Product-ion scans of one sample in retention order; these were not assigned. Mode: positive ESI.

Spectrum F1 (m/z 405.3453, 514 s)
>25% | 405.344
5-25% | 129.016 / 166.981 / 179.080 / 206.904 / 211.071 / 214.007 / 226.948 / 239.157 / 244.927 / 258.188 / 264.900 / 273.119 / 275.086 / 311.263 / 325.126 / 325.284 / 345.689 / 366.174 / 370.218 / 375.741 / 388.208 / 403.334 / 403.772

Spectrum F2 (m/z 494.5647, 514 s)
>25% | 494.566
5-25% | 129.064 / 133.083 / 220.939 / 226.953 / 285.025 / 288.928 / 289.921 / 333.149 / 343.299 / 344.141 / 344.329 / 381.380 / 382.819 / 390.151 / 408.063 / 410.112 / 416.834 / 422.160 / 423.166 / 429.220 / 442.207 / 455.714 / 460.136 / 461.129 / 470.287 / 477.348 / 492.433
<5% | 230.976

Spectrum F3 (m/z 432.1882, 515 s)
>25% | 226.955 / 396.213 / 397.211 / 398.213 / 432.190
5-25% | 126.047 / 136.036 / 145.075 / 158.966 / 160.081 / 168.047 / 178.077 / 212.150 / 222.106 / 223.033 / 239.132 / 239.240 / 251.119 / 271.204 / 279.098 / 339.181 / 349.169 / 350.170 / 360.244 / 361.241 / 367.176 / 383.228 / 383.723 / 386.360 / 391.207 / 393.235 / 399.221 / 401.208 / 429.406 / 430.297 / 430.367

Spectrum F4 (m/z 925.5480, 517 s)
>25% | 925.547
5-25% | 671.323 / 672.323 / 922.006
<5% | 226.945 / 263.227 / 291.189 / 295.115 / 312.263 / 344.158 / 381.134 / 390.253 / 405.131 / 407.138 / 454.265 / 497.147 / 498.288 / 503.187 / 518.440 / 553.261 / 559.265 / 566.926 / 579.474 / 580.469 / 601.432 / 657.349 / 755.056 / 770.015 / 790.017 / 793.408 / 795.961 / 877.433 / 887.484 / 910.873 / 914.679 / 918.886

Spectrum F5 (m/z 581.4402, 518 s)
>25% | 325.236 / 326.244 / 563.430 / 564.434
5-25% | 95.085 / 109.101 / 135.114 / 141.094 / 145.111 / 149.139 / 163.152 / 177.138 / 181.123 / 185.136 / 211.201 / 228.081 / 233.189 / 251.197 / 309.146 / 311.256 / 312.268 / 313.236 / 314.244 / 326.319 / 387.158 / 427.330 / 464.217 / 527.330 / 550.317 / 561.452 / 562.459 / 579.353

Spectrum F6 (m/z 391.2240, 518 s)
>25% | 391.226
5-25% | 123.115 / 140.138 / 140.997 / 158.093 / 161.012 / 181.123 / 182.140 / 193.078 / 217.046 / 235.102 / 241.121 / 254.981 / 262.189 / 263.126 / 272.131 / 279.168 / 293.153 / 295.153 / 297.174 / 307.153 / 310.705 / 311.147 / 313.247 / 325.168 / 326.168 / 329.167 / 340.194 / 343.177 / 344.159 / 345.157 / 346.230 / 377.166 / 383.226 / 389.272 / 389.326

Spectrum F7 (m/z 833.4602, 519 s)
>25% | 509.272 / 765.475 / 766.477
5-25% | 121.098 / 175.022 / 226.946 / 253.084 / 288.920 / 301.172 / 307.933 / 313.162 / 313.236 / 329.093 / 337.190 / 348.214 / 351.281 / 353.066 / 403.472 / 435.311 / 436.159 / 451.247 / 459.213 / 484.380 / 495.281 / 509.350 / 510.264 / 556.061 / 596.825 / 653.201 / 767.495 / 768.479 / 768.854 / 772.228 / 787.453 / 830.440 / 833.472

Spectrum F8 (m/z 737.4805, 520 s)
>25% | 467.260 / 511.287 / 737.479
5-25% | 109.104 / 223.205 / 257.185 / 325.236 / 411.241 / 512.290 / 559.419 / 561.451 / 562.451 / 563.427 / 579.459 / 654.345 / 735.475 / 735.529
<5% | 95.083 / 103.041 / 135.120 / 139.118 / 175.146 / 222.184 / 291.176 / 311.261 / 381.243 / 403.232 / 446.297 / 483.421 / 501.350 / 511.372 / 530.259 / 540.496 / 563.808 / 575.429 / 581.434

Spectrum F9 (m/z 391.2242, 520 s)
>25% | 263.121 / 391.224
5-25% | 98.977 / 109.029 / 124.058 / 144.976 / 165.063 / 167.035 / 169.091 / 176.104 / 184.100 / 189.001 / 193.028 / 223.113 / 226.102 / 237.234 / 260.287 / 272.131 / 273.139 / 275.103 / 279.171 / 295.167 / 310.144 / 312.979 / 325.165 / 327.155 / 332.104 / 341.656 / 343.185 / 344.177 / 345.186 / 350.703 / 383.220 / 383.731 / 384.218 / 389.153

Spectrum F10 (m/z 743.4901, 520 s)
>25% | 251.202 / 325.237 / 563.430
5-25% | 95.082 / 109.108 / 121.102 / 123.116 / 131.095 / 137.136 / 149.130 / 173.044 / 177.130 / 191.155 / 195.138 / 203.807 / 223.207 / 226.197 / 252.196 / 311.259 / 313.238 / 314.237 / 326.242 / 327.238 / 513.293 / 517.907 / 559.270 / 562.450 / 564.438 / 565.440 / 579.476 / 581.441 / 582.440 / 725.480 / 739.496 / 740.484 / 741.477

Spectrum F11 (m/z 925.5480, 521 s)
>25% | 925.546
5-25% | 657.339 / 922.008
<5% | 115.039 / 121.102 / 147.061 / 184.116 / 236.121 / 251.200 / 311.262 / 312.256 / 326.236 / 397.020 / 453.946 / 455.291 / 494.553 / 498.892 / 520.262 / 524.420 / 561.440 / 581.465 / 629.858 / 658.340 / 669.530 / 671.320 / 672.159 / 688.762 / 702.868 / 763.489 / 766.279 / 805.460 / 849.303 / 853.892 / 863.556 / 923.002 / 924.010

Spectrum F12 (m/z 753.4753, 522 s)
>25% | 753.474
5-25% | 413.213 / 467.262 / 539.279 / 541.297 / 581.328 / 595.347 / 609.365 / 638.404
<5% | 121.104 / 156.037 / 185.041 / 226.952 / 301.087 / 315.102 / 355.134 / 361.235 / 371.160 / 373.109 / 376.883 / 414.221 / 429.178 / 430.183 / 459.353 / 468.263 / 483.217 / 485.236 / 509.273 / 528.269 / 540.286 / 573.414 / 596.341 / 667.400 / 735.466 / 736.481 / 751.553

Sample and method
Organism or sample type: Cyanobacteria
Acquired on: maXis
Study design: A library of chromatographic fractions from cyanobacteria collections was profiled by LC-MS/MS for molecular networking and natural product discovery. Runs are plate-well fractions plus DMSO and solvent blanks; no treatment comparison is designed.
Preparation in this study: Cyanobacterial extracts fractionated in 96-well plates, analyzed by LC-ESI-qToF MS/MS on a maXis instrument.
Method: LC-ESI-qToF MS/MS, maXis
Project: Cyanobacteria
MassIVE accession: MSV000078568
